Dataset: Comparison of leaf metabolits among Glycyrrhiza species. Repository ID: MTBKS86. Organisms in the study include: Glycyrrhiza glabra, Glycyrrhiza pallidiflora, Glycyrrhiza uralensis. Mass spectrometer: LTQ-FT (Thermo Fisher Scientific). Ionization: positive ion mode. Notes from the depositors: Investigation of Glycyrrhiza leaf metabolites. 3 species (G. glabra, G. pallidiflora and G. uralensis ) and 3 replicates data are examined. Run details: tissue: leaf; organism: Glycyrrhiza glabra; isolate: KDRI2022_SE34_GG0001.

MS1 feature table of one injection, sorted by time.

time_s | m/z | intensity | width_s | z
2673 | 1002.602 | 3.7e4 | 12 | 1
2673 | 367.118 | 3.6e4 | 4 | -
2673 | 371.149 | 3.0e4 | 7 | -
2674 | 423.168 | 1.1e5 | 10 | 1
2674 | 861.499 | 5.7e4 | 10 | 1
2674 | 211.587 | 2.8e4 | 6 | -
2676 | 856.543 | 2.6e4 | 12 | -
2677 | 1018.596 | 1.0e5 | 13 | 1
2677 | 343.154 | 4.6e4 | 8 | -
2677 | 309.998 | 4.0e4 | 12 | -
2677 | 380.032 | 3.6e4 | 23 | -
2677 | 371.149 | 3.6e4 | 8 | -
2677 | 812.440 | 2.5e4 | 9 | -
2679 | 376.038 | 1.1e5 | 14 | -
2679 | 669.306 | 7.5e4 | 11 | 1
2679 | 776.429 | 4.4e4 | 23 | -
2679 | 1034.591 | 4.0e4 | 22 | 1
2679 | 1024.555 | 3.9e4 | 21 | -
2679 | 739.385 | 3.2e4 | 8 | -
2681 | 425.220 | 1.3e5 | 16 | 1
2681 | 442.246 | 1.3e5 | 16 | 1
2681 | 447.214 | 9.9e4 | 6 | 1
2681 | 425.228 | 8.5e4 | 17 | 1
2681 | 866.435 | 7.3e4 | 11 | 1
2681 | 325.144 | 6.9e4 | 9 | -
2681 | 866.469 | 6.4e4 | 13 | 1
2681 | 443.258 | 2.9e4 | 20 | -
2681 | 301.107 | 2.7e4 | 14 | -
2682 | 283.060 | 8.4e4 | 12 | -
2684 | 369.124 | 4.0e4 | 11 | -
2685 | 383.222 | 1.3e5 | 16 | 1
2685 | 871.441 | 1.3e5 | 13 | 1
2685 | 339.115 | 9.6e4 | 11 | 1
2685 | 493.295 | 6.8e4 | 6 | -
2685 | 339.120 | 6.2e4 | 9 | 1
2685 | 369.170 | 6.0e4 | 14 | -
2685 | 357.170 | 4.7e4 | 13 | 1
2685 | 1039.547 | 4.0e4 | 17 | 1
2685 | 315.159 | 3.1e4 | 6 | -
2685 | 871.390 | 2.8e4 | 13 | 1
2687 | 447.215 | 1.3e5 | 8 | 1
2687 | 791.421 | 9.1e4 | 9 | 1
2687 | 1023.552 | 8.6e4 | 21 | -
2687 | 463.189 | 7.4e4 | 13 | 1
2687 | 477.225 | 5.6e4 | 8 | 1
2687 | 309.998 | 3.9e4 | 10 | -
2687 | 472.270 | 3.1e4 | 8 | -
2687 | 519.236 | 2.7e4 | 6 | -
2689 | 786.465 | 4.5e4 | 10 | 1
2689 | 1033.508 | 3.1e4 | 19 | 1
2689 | 285.076 | 2.7e4 | 10 | -
2690 | 376.038 | 1.1e5 | 37 | -
2690 | 369.138 | 5.0e4 | 24 | 1
2690 | 380.032 | 3.7e4 | 19 | -
2690 | 810.387 | 3.5e4 | 10 | 1
2692 | 770.470 | 6.2e4 | 12 | -
2692 | 521.288 | 4.6e4 | 6 | -
2692 | 505.220 | 3.7e4 | 8 | -
2692 | 775.410 | 3.5e4 | 10 | 1
2692 | 775.385 | 3.2e4 | 13 | 1
2693 | 956.574 | 4.9e4 | 9 | 1
2695 | 497.311 | 1.2e5 | 13 | 1
2695 | 505.199 | 9.7e4 | 16 | -
2695 | 467.206 | 5.5e4 | 9 | -
2695 | 484.254 | 4.5e4 | 12 | 1
2695 | 1123.596 | 4.2e4 | 34 | 1
2697 | 449.232 | 1.2e5 | 11 | 1
2697 | 1046.664 | 1.2e5 | 11 | 1
2697 | 368.228 | 7.1e4 | 9 | -
2697 | 1029.637 | 3.9e4 | 9 | -
2697 | 533.344 | 2.7e4 | 14 | -
2699 | 353.269 | 9.0e4 | 11 | 1
2699 | 532.329 | 8.4e4 | 13 | 1
2699 | 881.543 | 8.0e4 | 9 | 1
2699 | 515.322 | 6.5e4 | 13 | 1
2699 | 484.306 | 6.2e4 | 9 | 1
2699 | 883.450 | 5.7e4 | 13 | 1
2699 | 883.431 | 2.7e4 | 8 | -
2701 | 341.130 | 1.2e5 | 12 | 1
2701 | 369.124 | 1.0e5 | 25 | 1
2701 | 341.135 | 8.9e4 | 10 | 1
2701 | 537.284 | 7.9e4 | 14 | 1
2701 | 369.130 | 7.2e4 | 24 | -
2701 | 489.209 | 4.6e4 | 34 | 1
2701 | 489.233 | 3.3e4 | 16 | -
2701 | 667.261 | 3.2e4 | 42 | 1
2701 | 463.171 | 3.0e4 | 11 | -
2701 | 667.280 | 2.9e4 | 23 | -
2703 | 367.223 | 1.2e5 | 11 | -
2703 | 721.338 | 4.4e4 | 15 | 1
2703 | 425.196 | 3.9e4 | 7 | -
2703 | 609.256 | 2.6e4 | 26 | -
2704 | 761.409 | 3.5e4 | 9 | 1
2705 | 791.420 | 6.2e4 | 11 | -
2705 | 751.349 | 3.9e4 | 25 | 1
2707 | 313.071 | 8.7e4 | 12 | -
2707 | 477.225 | 8.7e4 | 12 | 1
2707 | 472.270 | 3.8e4 | 17 | 1
2707 | 590.312 | 3.6e4 | 8 | -
2707 | 591.315 | 3.1e4 | 8 | -
2710 | 595.197 | 6.8e4 | 12 | 1
2710 | 309.998 | 4.1e4 | 26 | -
2710 | 407.221 | 3.2e4 | 5 | -
2710 | 351.159 | 2.8e4 | 8 | -
2711 | 833.464 | 3.7e4 | 8 | 1
2711 | 235.178 | 3.1e4 | 18 | -
2711 | 695.250 | 2.6e4 | 23 | 1
2714 | 484.254 | 9.4e4 | 11 | 1
2714 | 407.222 | 8.2e4 | 8 | 1
2714 | 351.159 | 6.3e4 | 7 | -
2714 | 313.071 | 4.2e4 | 7 | -
2714 | 309.149 | 2.8e4 | 12 | -
2714 | 842.275 | 2.6e4 | 7 | -
2715 | 484.277 | 7.1e4 | 8 | 1
2715 | 308.001 | 4.8e4 | 11 | -
2715 | 810.416 | 4.0e4 | 40 | -
2715 | 467.280 | 3.6e4 | 8 | -
2715 | 380.032 | 3.1e4 | 19 | -
2715 | 530.275 | 2.6e4 | 12 | -
2717 | 235.180 | 5.7e4 | 15 | -
2717 | 519.236 | 4.3e4 | 10 | -
2717 | 484.306 | 4.2e4 | 10 | 1
2718 | 655.291 | 4.0e4 | 8 | 1
2719 | 863.475 | 4.3e4 | 5 | -
2719 | 342.176 | 4.0e4 | 12 | -
2719 | 533.352 | 3.6e4 | 7 | -
2719 | 455.241 | 3.2e4 | 10 | 1
2721 | 537.304 | 1.1e5 | 8 | 1
2721 | 212.595 | 4.3e4 | 8 | -
2721 | 1009.572 | 4.1e4 | 23 | 1
2721 | 355.118 | 3.3e4 | 5 | -
2722 | 212.594 | 3.9e4 | 7 | -
2722 | 285.112 | 3.3e4 | 5 | -
2722 | 212.598 | 2.7e4 | 5 | -
2723 | 398.237 | 9.4e4 | 9 | 1
2723 | 810.496 | 8.0e4 | 11 | 1
2723 | 341.172 | 7.6e4 | 15 | -
2723 | 273.107 | 4.5e4 | 12 | -
2723 | 793.469 | 3.7e4 | 8 | 1
2723 | 273.110 | 3.3e4 | 13 | -
2725 | 341.167 | 1.2e5 | 15 | 1
2726 | 329.175 | 6.3e4 | 8 | 1
2726 | 271.097 | 5.3e4 | 8 | 1
2726 | 316.162 | 4.2e4 | 5 | -
2729 | 409.238 | 1.0e5 | 9 | 1
2729 | 465.295 | 6.3e4 | 11 | 1
2729 | 465.285 | 6.2e4 | 11 | 1
2729 | 259.092 | 4.3e4 | 12 | -
2729 | 285.112 | 4.0e4 | 11 | 1
2730 | 383.212 | 1.4e5 | 12 | 1
2730 | 259.097 | 1.2e5 | 12 | 1
2730 | 327.159 | 4.9e4 | 15 | 1
2730 | 271.097 | 4.9e4 | 11 | -
2731 | 315.152 | 5.7e4 | 12 | 1
2731 | 451.271 | 3.0e4 | 9 | 1
2733 | 597.249 | 2.7e4 | 12 | 1
2734 | 235.181 | 2.6e4 | 4 | -
2735 | 690.474 | 3.1e4 | 10 | -
2735 | 463.188 | 2.9e4 | 5 | 1
2735 | 815.414 | 2.6e4 | 12 | 1
2737 | 659.431 | 1.0e5 | 10 | 1
2737 | 861.499 | 9.2e4 | 20 | 1
2737 | 308.001 | 4.3e4 | 10 | -
2737 | 877.476 | 3.1e4 | 22 | -
2737 | 861.481 | 2.8e4 | 19 | -
2738 | 341.176 | 8.3e4 | 8 | -
2738 | 673.417 | 4.7e4 | 10 | 1
2738 | 429.298 | 3.8e4 | 8 | 1
2738 | 793.433 | 3.1e4 | 13 | 1
2739 | 442.246 | 1.1e5 | 11 | 1
2739 | 866.486 | 8.9e4 | 8 | 1
2739 | 871.441 | 8.4e4 | 8 | 1
2739 | 667.291 | 4.1e4 | 24 | -
2739 | 463.189 | 3.7e4 | 8 | 1
2739 | 856.544 | 3.1e4 | 21 | -
2739 | 866.470 | 2.9e4 | 10 | 1
2739 | 866.435 | 2.8e4 | 8 | 1
2739 | 447.201 | 2.8e4 | 12 | 1
2739 | 553.425 | 2.8e4 | 7 | -
2739 | 380.032 | 2.7e4 | 10 | -
2741 | 810.459 | 5.8e4 | 11 | 1
2741 | 425.233 | 3.2e4 | 18 | 1
2744 | 877.494 | 1.3e5 | 18 | 1
2744 | 376.038 | 1.0e5 | 25 | 1
2744 | 773.410 | 5.7e4 | 10 | 1
2744 | 872.539 | 5.1e4 | 11 | 1
2744 | 309.998 | 4.5e4 | 65 | -
2744 | 893.488 | 3.8e4 | 22 | 1
2744 | 888.533 | 3.0e4 | 11 | 1
2744 | 877.443 | 3.0e4 | 19 | 1
2745 | 595.197 | 9.4e4 | 18 | 1
2745 | 235.181 | 6.6e4 | 38 | 1
2745 | 308.001 | 5.6e4 | 10 | -
2745 | 235.177 | 3.3e4 | 31 | 1
2745 | 768.454 | 2.7e4 | 10 | 1
2745 | 1004.617 | 2.6e4 | 14 | 1
2747 | 721.338 | 8.3e4 | 26 | 1
2747 | 383.223 | 6.1e4 | 6 | -
2747 | 380.032 | 3.6e4 | 9 | -
2750 | 308.002 | 4.3e4 | 10 | -
2750 | 751.349 | 3.5e4 | 27 | 1
2752 | 405.168 | 7.6e4 | 7 | -
2753 | 378.035 | 8.4e4 | 45 | 1
2753 | 400.212 | 8.0e4 | 8 | 1
2755 | 467.243 | 3.8e4 | 6 | -
2756 | 484.270 | 1.1e5 | 11 | 1
2759 | 430.210 | 5.2e4 | 11 | 1
2759 | 273.112 | 4.8e4 | 10 | 1
2759 | 467.243 | 4.4e4 | 4 | -
2759 | 809.427 | 4.2e4 | 7 | -
2759 | 371.186 | 3.6e4 | 8 | -
2759 | 413.196 | 3.5e4 | 7 | -
2759 | 489.209 | 3.2e4 | 11 | 1
2760 | 451.152 | 1.2e5 | 10 | 1
2760 | 435.165 | 9.4e4 | 10 | 1
2760 | 376.038 | 9.4e4 | 16 | -
2760 | 398.241 | 7.9e4 | 11 | 1
2760 | 397.243 | 3.0e4 | 10 | -
2760 | 847.368 | 2.5e4 | 8 | 1
2762 | 456.275 | 3.0e4 | 8 | 1
2763 | 1018.596 | 1.0e5 | 10 | 1
2763 | 1023.551 | 7.8e4 | 10 | 1
2764 | 273.112 | 4.8e4 | 9 | -
2767 | 315.159 | 2.9e4 | 6 | -
2769 | 1007.557 | 1.4e5 | 9 | 1
2769 | 861.499 | 9.8e4 | 11 | 1
2769 | 1002.601 | 9.8e4 | 11 | 1
2769 | 909.483 | 3.2e4 | 10 | 1
2769 | 904.528 | 3.0e4 | 10 | 1
2771 | 383.222 | 1.3e5 | 8 | 1
2771 | 315.159 | 6.7e4 | 8 | -
2771 | 856.543 | 3.6e4 | 13 | 1
2772 | 413.303 | 4.2e4 | 6 | -
2772 | 498.322 | 2.7e4 | 10 | 1
2775 | 484.254 | 9.9e4 | 13 | 1
2775 | 484.277 | 7.9e4 | 10 | 1
2775 | 955.462 | 5.8e4 | 10 | 1
2775 | 991.562 | 5.1e4 | 13 | 1
2775 | 986.607 | 4.9e4 | 10 | 1
2775 | 467.243 | 4.1e4 | 11 | 1
2775 | 842.275 | 3.0e4 | 8 | 1
2775 | 840.548 | 2.8e4 | 11 | 1
2776 | 487.209 | 6.6e4 | 10 | 1
2778 | 845.504 | 6.1e4 | 17 | 1
2778 | 793.396 | 4.4e4 | 10 | 1
2779 | 413.291 | 4.1e4 | 12 | 1
2779 | 413.299 | 2.7e4 | 10 | -
2781 | 489.209 | 1.2e5 | 11 | 1
2782 | 328.163 | 1.3e5 | 10 | 1
2782 | 327.152 | 1.3e5 | 10 | 1
2782 | 442.259 | 8.6e4 | 7 | 1
2782 | 775.385 | 8.5e4 | 10 | 1
2782 | 327.156 | 8.1e4 | 10 | 1
2782 | 271.091 | 6.3e4 | 11 | 1
2782 | 235.181 | 5.0e4 | 30 | 1
2782 | 875.478 | 4.6e4 | 12 | 1
2782 | 425.196 | 4.3e4 | 7 | 1
2782 | 430.223 | 4.1e4 | 7 | 1
2782 | 271.094 | 3.9e4 | 10 | 1
2782 | 451.152 | 3.7e4 | 7 | -
2782 | 435.165 | 3.5e4 | 8 | -
2782 | 380.032 | 2.6e4 | 17 | -
2783 | 770.470 | 1.3e5 | 8 | 1
2783 | 775.410 | 7.3e4 | 11 | 1
2785 | 904.528 | 3.2e4 | 10 | 1
2785 | 909.483 | 3.0e4 | 11 | 1
2786 | 759.416 | 1.3e5 | 11 | 1
2786 | 859.483 | 9.7e4 | 18 | 1
2787 | 759.392 | 1.4e5 | 11 | 1
2787 | 754.475 | 1.0e5 | 10 | 1
2787 | 484.306 | 3.9e4 | 6 | 1
2787 | 379.705 | 2.8e4 | 10 | 2
2787 | 379.715 | 2.6e4 | 11 | -
2787 | 719.436 | 2.5e4 | 10 | 1
2789 | 353.139 | 5.2e4 | 8 | -
2789 | 308.001 | 3.9e4 | 19 | -
2789 | 204.597 | 2.8e4 | 7 | -
2790 | 410.200 | 3.4e4 | 14 | -
2799 | 498.322 | 4.2e4 | 12 | 1
2800 | 413.303 | 1.2e5 | 5 | 1
2800 | 773.410 | 6.4e4 | 13 | 1
2800 | 503.277 | 5.5e4 | 12 | 1
2800 | 1123.595 | 3.3e4 | 17 | -
2800 | 426.259 | 3.0e4 | 10 | 1
2800 | 562.317 | 2.6e4 | 12 | 1
2802 | 376.038 | 8.8e4 | 32 | -
2802 | 593.276 | 8.7e4 | 20 | 1
2802 | 426.252 | 4.6e4 | 10 | 1
2802 | 442.259 | 3.0e4 | 15 | 1
2802 | 447.214 | 3.0e4 | 5 | -
2802 | 380.033 | 2.9e4 | 23 | -
2802 | 413.291 | 2.8e4 | 6 | -
2803 | 1005.543 | 8.6e4 | 8 | 1
2803 | 531.236 | 7.1e4 | 8 | -
2803 | 539.320 | 6.5e4 | 16 | 1
2803 | 665.370 | 6.2e4 | 15 | 1
2803 | 308.001 | 4.8e4 | 11 | 1
2803 | 609.257 | 4.4e4 | 16 | 1
2803 | 429.298 | 3.4e4 | 9 | -
2805 | 721.339 | 6.3e4 | 13 | -
2805 | 235.181 | 4.7e4 | 7 | -
2805 | 845.487 | 3.9e4 | 10 | 1
2805 | 845.456 | 3.3e4 | 10 | 1
2806 | 376.041 | 9.1e4 | 11 | -
2806 | 872.540 | 5.4e4 | 13 | 1
2806 | 843.490 | 4.1e4 | 11 | -
2807 | 877.476 | 9.5e4 | 10 | 1
2807 | 810.400 | 4.3e4 | 10 | 2
2807 | 821.408 | 3.4e4 | 11 | 2
2807 | 531.272 | 3.0e4 | 16 | 1
2807 | 989.481 | 2.9e4 | 10 | 1
2808 | 877.443 | 8.5e4 | 11 | 1
2808 | 269.076 | 6.7e4 | 9 | -
2808 | 309.998 | 4.4e4 | 17 | -
2808 | 810.373 | 3.6e4 | 10 | 2
2811 | 327.150 | 5.3e4 | 9 | -
2811 | 269.079 | 5.0e4 | 13 | -
2811 | 383.185 | 3.4e4 | 7 | -
2812 | 409.238 | 3.2e4 | 9 | -
2812 | 230.614 | 3.1e4 | 10 | -
2812 | 228.133 | 3.0e4 | 6 | -
2813 | 439.235 | 1.1e5 | 7 | 1
2813 | 861.449 | 8.7e4 | 24 | 1
2813 | 449.722 | 6.1e4 | 19 | 2
2813 | 367.227 | 5.9e4 | 7 | -
2813 | 230.612 | 4.4e4 | 7 | 2
2813 | 299.165 | 3.6e4 | 5 | -
2813 | 477.189 | 2.9e4 | 23 | -
2813 | 219.621 | 2.9e4 | 7 | -
2813 | 371.185 | 2.8e4 | 8 | -
2814 | 378.035 | 9.0e4 | 70 | -
2814 | 383.186 | 7.6e4 | 17 | 1
2814 | 327.123 | 6.1e4 | 17 | -
2814 | 449.736 | 6.0e4 | 17 | 2
2814 | 230.611 | 4.6e4 | 13 | 2
2814 | 230.615 | 4.5e4 | 15 | -
2814 | 309.998 | 4.0e4 | 11 | -
2814 | 315.123 | 3.6e4 | 17 | -
2814 | 341.175 | 2.7e4 | 11 | -
2816 | 861.482 | 1.3e5 | 13 | 1
2816 | 230.617 | 1.1e5 | 5 | 2
2816 | 228.139 | 8.5e4 | 9 | 2
2816 | 449.742 | 7.0e4 | 5 | 2
2816 | 308.001 | 5.9e4 | 25 | -
2816 | 441.220 | 3.7e4 | 9 | -
2816 | 380.033 | 3.5e4 | 17 | -
2816 | 325.153 | 2.5e4 | 16 | -
2818 | 228.137 | 4.2e4 | 17 | 2
2820 | 269.081 | 1.4e5 | 7 | 1
2820 | 439.199 | 1.3e5 | 12 | 1
2820 | 439.207 | 1.0e5 | 11 | -
2820 | 877.455 | 7.4e4 | 7 | 1
2820 | 228.134 | 6.6e4 | 12 | 2
2820 | 219.602 | 3.9e4 | 11 | -
2820 | 219.606 | 3.4e4 | 9 | -
2820 | 423.180 | 3.1e4 | 10 | -
2821 | 894.463 | 1.4e5 | 11 | 1
2821 | 757.416 | 8.4e4 | 12 | 1
2821 | 763.386 | 5.1e4 | 11 | 1
2821 | 439.219 | 4.1e4 | 12 | -
2821 | 447.253 | 4.1e4 | 12 | -
2821 | 814.281 | 3.8e4 | 16 | 1
2821 | 1047.523 | 3.5e4 | 27 | 1
2821 | 371.186 | 3.0e4 | 9 | -
2821 | 449.732 | 3.0e4 | 21 | -
2821 | 447.244 | 2.6e4 | 12 | 2
2822 | 894.498 | 1.3e5 | 11 | 1
2822 | 456.282 | 1.0e5 | 11 | -
2822 | 915.446 | 5.8e4 | 25 | 1
2822 | 735.354 | 5.2e4 | 19 | 1
2822 | 816.278 | 5.2e4 | 21 | 1
2822 | 478.207 | 4.9e4 | 21 | -
2822 | 228.138 | 4.6e4 | 12 | -
2822 | 367.227 | 3.6e4 | 7 | -
2828 | 856.544 | 7.2e4 | 14 | 1
2828 | 376.038 | 6.3e4 | 23 | -
2828 | 413.303 | 3.4e4 | 10 | 1
2829 | 845.455 | 4.9e4 | 19 | 1
2829 | 845.487 | 4.7e4 | 19 | 1
2833 | 840.549 | 8.6e4 | 16 | 1
2835 | 235.181 | 4.7e4 | 26 | -
2835 | 531.236 | 3.9e4 | 19 | 1
2839 | 489.225 | 1.2e5 | 11 | 1
2839 | 484.270 | 4.8e4 | 12 | 1
2839 | 505.199 | 3.5e4 | 14 | 1
2841 | 235.181 | 4.3e4 | 22 | -
2843 | 339.121 | 2.7e4 | 12 | 1
2845 | 442.259 | 2.9e4 | 7 | -
2845 | 353.139 | 2.7e4 | 9 | -
2847 | 859.483 | 8.0e4 | 16 | 1
2849 | 339.123 | 9.2e4 | 11 | 1
2849 | 376.038 | 6.8e4 | 8 | -
2849 | 283.060 | 3.3e4 | 8 | 1
2850 | 413.303 | 4.8e4 | 6 | 1
2850 | 621.262 | 2.6e4 | 10 | -
2853 | 413.303 | 4.8e4 | 7 | 1
2855 | 503.277 | 3.8e4 | 8 | -
2857 | 235.180 | 4.8e4 | 13 | -
2861 | 325.144 | 3.6e4 | 39 | 1
2863 | 323.128 | 2.9e4 | 6 | 1
